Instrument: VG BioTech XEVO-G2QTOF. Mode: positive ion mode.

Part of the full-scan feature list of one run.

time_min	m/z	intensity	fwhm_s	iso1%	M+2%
12.02	381.173	1.9e2	9	-	-
12.02	971.666	1.5e2	5	-	-
12.02	552.487	1.5e2	7	-	-
12.02	772.633	1.4e2	6	-	-
12.02	121.068	1.4e2	9	-	-
12.02	860.679	1.3e2	6	-	-
12.02	321.134	1.2e2	5	-	-
12.02	191.958	1.2e2	8	-	-
12.03	231.100	3.4e2	2	-	-
12.03	233.078	2.3e2	16	-	-
12.03	187.124	2.0e2	8	-	-
12.03	707.481	1.9e2	4	-	-
12.03	883.603	1.9e2	7	-	-
12.03	772.616	1.8e2	8	-	-
12.03	565.146	1.8e2	4	-	-
12.03	331.158	1.7e2	5	-	-
12.03	596.504	1.6e2	5	-	-
12.03	367.197	1.6e2	5	-	-
12.04	354.411	4.3e2	15	-	-
12.04	596.512	3.0e2	5	34	-
12.04	142.097	1.3e2	4	-	-
12.04	102.073	1.2e2	6	-	-
12.04	707.492	1.2e2	12	-	-
12.07	429.242	2.6e2	18	-	-
12.07	200.164	1.9e2	12	-	-
12.07	207.159	1.8e2	6	-	-
12.08	184.134	1.9e2	2	-	-
12.08	574.423	1.8e2	7	-	-
12.08	273.166	1.5e2	4	-	-
12.09	240.157	3.5e2	8	-	-
12.09	485.364	2.7e2	7	-	-
12.09	110.018	1.7e2	4	-	-
12.09	347.184	1.7e2	7	-	-
12.09	284.327	1.3e2	3	-	-
12.10	207.154	1.5e2	7	-	-
12.10	235.182	1.4e2	12	-	-
12.10	399.179	1.2e2	7	-	-
12.11	485.358	3.3e2	4	-	-
12.11	529.401	2.2e2	6	-	-
12.11	251.183	1.7e2	9	-	-
12.11	442.331	1.3e2	8	-	-
12.11	684.574	1.1e2	4	-	-
12.12	545.380	1.6e2	4	-	-
12.12	472.436	1.1e2	4	-	-
12.13	573.418	2.6e2	7	-	-
12.13	184.983	2.6e2	2	-	-
12.13	236.968	1.8e2	13	-	-
12.13	526.311	1.5e2	7	-	-
12.13	399.202	1.3e2	8	-	-
12.14	275.124	2.2e2	10	-	-
12.14	427.385	1.9e2	7	-	-
12.14	277.107	1.6e2	7	-	-
12.14	413.174	1.6e2	11	-	-
12.14	124.092	1.4e2	8	-	-
12.15	240.160	4.2e2	15	19	-
12.15	110.017	2.2e2	4	-	-
12.15	565.154	2.0e2	6	-	-
12.15	598.630	1.8e2	6	-	-
12.15	363.146	1.6e2	8	-	-
12.15	837.588	1.2e2	4	-	-
12.15	187.122	1.2e2	6	-	-
12.16	233.078	2.9e2	9	-	-
12.16	191.958	1.6e2	3	-	-
12.17	399.190	1.7e2	4	-	-
12.17	247.116	1.4e2	6	-	-
12.17	111.090	1.3e2	6	-	-
12.20	182.188	2.2e2	9	-	-
12.20	121.064	2.0e2	3	-	-
12.20	112.089	1.9e2	7	-	-
12.20	525.226	1.8e2	8	-	-
12.20	149.023	1.3e2	8	-	-
12.20	102.072	1.2e2	5	-	-
12.20	721.492	1.2e2	10	-	-
12.21	146.987	1.2e2	6	-	-
12.21	633.444	1.1e2	5	-	-
12.23	254.152	3.9e2	21	-	-
12.23	231.097	3.4e2	25	-	-
12.23	367.195	2.2e2	6	-	-
12.23	428.998	2.2e2	7	-	-
12.23	365.149	1.5e2	6	-	-
12.23	347.189	1.4e2	6	-	-
12.23	86.080	1.4e2	8	-	-
12.23	331.151	1.3e2	2	-	-
12.25	246.119	1.6e2	4	-	-
12.25	441.260	1.2e2	10	-	-
12.26	354.408	3.1e2	4	-	-
12.26	367.187	3.0e2	6	-	-
12.26	202.181	2.4e2	8	-	-
12.26	198.148	2.1e2	20	-	-
12.26	353.209	3.2e2	11	-	-
12.26	275.124	2.6e2	10	-	-
12.26	114.090	1.3e2	3	-	-
12.27	171.151	3.2e2	13	-	-
12.27	273.111	1.5e2	6	-	-
12.27	206.884	1.5e2	14	-	-
12.28	284.331	2.9e2	6	-	-
12.28	170.095	2.3e2	4	-	-
12.28	200.127	2.0e2	13	-	-
12.28	122.925	2.0e2	12	-	-
12.29	363.151	3.2e2	17	-	-
12.29	351.187	3.2e2	10	-	-
12.29	350.183	1.8e2	4	-	-
12.30	187.126	3.6e2	5	-	-
12.31	141.955	1.6e2	6	-	-
12.34	235.179	2.0e2	8	-	-
12.34	139.913	1.5e2	28	-	-
12.35	365.176	3.0e2	5	-	-
12.35	565.144	1.8e2	5	-	-
12.35	121.062	1.6e2	5	-	-
12.35	337.204	1.6e2	6	-	-
12.35	355.415	1.5e2	16	-	-
12.35	112.092	1.3e2	5	-	-
12.35	60.044	1.2e2	7	-	-
12.36	202.176	2.8e2	5	-	-
12.36	200.160	1.8e2	5	-	-
12.36	337.215	1.2e2	8	-	-
12.36	385.190	1.2e2	6	-	-
12.37	236.143	2.7e2	14	-	-
12.38	247.114	1.6e2	7	-	-
12.39	184.133	2.7e2	4	-	-
12.39	89.507	1.3e2	4	-	-
12.41	353.211	2.4e2	8	-	-
12.41	170.095	1.5e2	6	-	-
12.41	347.188	1.4e2	7	-	-
12.41	525.227	1.2e2	4	-	-
12.42	130.122	1.6e2	8	-	-
12.42	391.285	1.4e2	16	-	-
12.43	381.169	2.5e2	6	-	-
12.43	284.326	1.6e2	9	-	-
12.43	251.186	1.6e2	7	-	-
12.43	336.202	1.2e2	6	-	-
12.44	365.168	3.9e2	11	-	-
12.44	207.158	2.4e2	14	-	-
12.44	86.079	1.1e2	9	-	-
12.48	367.185	4.0e2	5	-	-
12.48	171.146	3.5e2	8	17	-
12.48	202.181	3.3e2	6	-	-
12.48	275.128	2.2e2	6	-	-
12.48	189.960	1.8e2	10	-	-
12.48	565.134	1.8e2	8	-	-
12.49	335.197	4.3e2	12	-	-
12.49	560.093	3.0e2	5	-	-
12.49	347.174	1.3e2	6	-	-
12.49	179.062	1.2e2	10	-	-
12.50	558.089	4.2e2	8	-	-
12.50	537.168	2.3e2	6	-	-
12.50	275.124	2.0e2	8	-	-
12.50	233.082	1.9e2	5	-	-
12.50	399.194	1.7e2	15	-	-
12.50	122.922	1.2e2	7	-	-
12.50	525.220	1.2e2	6	-	-
12.51	351.194	4.2e2	9	-	-
12.51	354.406	3.5e2	12	-	-
12.51	141.959	3.2e2	4	-	-
12.51	415.186	2.4e2	8	-	-
12.51	337.219	1.5e2	7	-	-
12.51	393.146	1.5e2	6	-	-
12.51	149.020	1.4e2	9	-	-
12.51	70.064	1.1e2	4	-	-
12.52	240.160	4.3e2	20	14	-
12.52	347.184	1.4e2	4	-	-
12.52	379.152	1.3e2	8	-	-
12.53	143.125	3.5e2	9	-	-
12.53	399.181	1.6e2	3	-	-
12.53	413.166	1.4e2	5	-	-
12.53	89.505	1.2e2	10	-	-
12.54	251.182	2.8e2	4	-	-
12.54	235.181	2.4e2	8	-	-
12.54	429.244	1.8e2	3	-	-
12.54	705.129	1.8e2	5	-	-
12.54	331.149	1.6e2	4	-	-
12.55	536.170	3.4e2	11	-	-
12.55	242.282	2.2e2	6	-	-
12.55	136.022	1.7e2	8	-	-
12.55	184.982	1.4e2	5	-	-
12.55	277.105	1.3e2	9	-	-
12.55	353.217	1.2e2	8	-	-
12.56	355.412	1.2e2	7	-	-
12.57	171.142	1.8e2	8	-	-
12.57	103.131	1.2e2	18	-	-
12.57	189.965	1.1e2	6	-	-
12.58	349.183	2.9e2	8	-	-
12.58	200.163	2.5e2	7	-	-
12.58	525.231	2.3e2	7	-	-
12.58	273.167	1.8e2	15	-	-
12.58	198.149	1.7e2	7	-	-
12.61	254.157	3.7e2	8	-	-
12.61	202.179	3.4e2	6	-	-
12.61	279.096	1.5e2	17	-	-
12.61	677.462	1.5e2	4	-	-
12.61	140.105	1.1e2	8	-	-
12.62	129.065	1.5e2	10	-	-
12.62	229.140	1.2e2	15	-	-
12.63	182.189	2.7e2	7	-	-
12.64	184.133	3.9e2	8	-	-
12.64	428.995	2.6e2	18	-	-
12.64	399.194	2.3e2	6	-	-
12.65	335.194	2.9e2	3	-	-
12.65	191.959	1.6e2	9	-	-
12.65	633.431	1.5e2	4	-	-
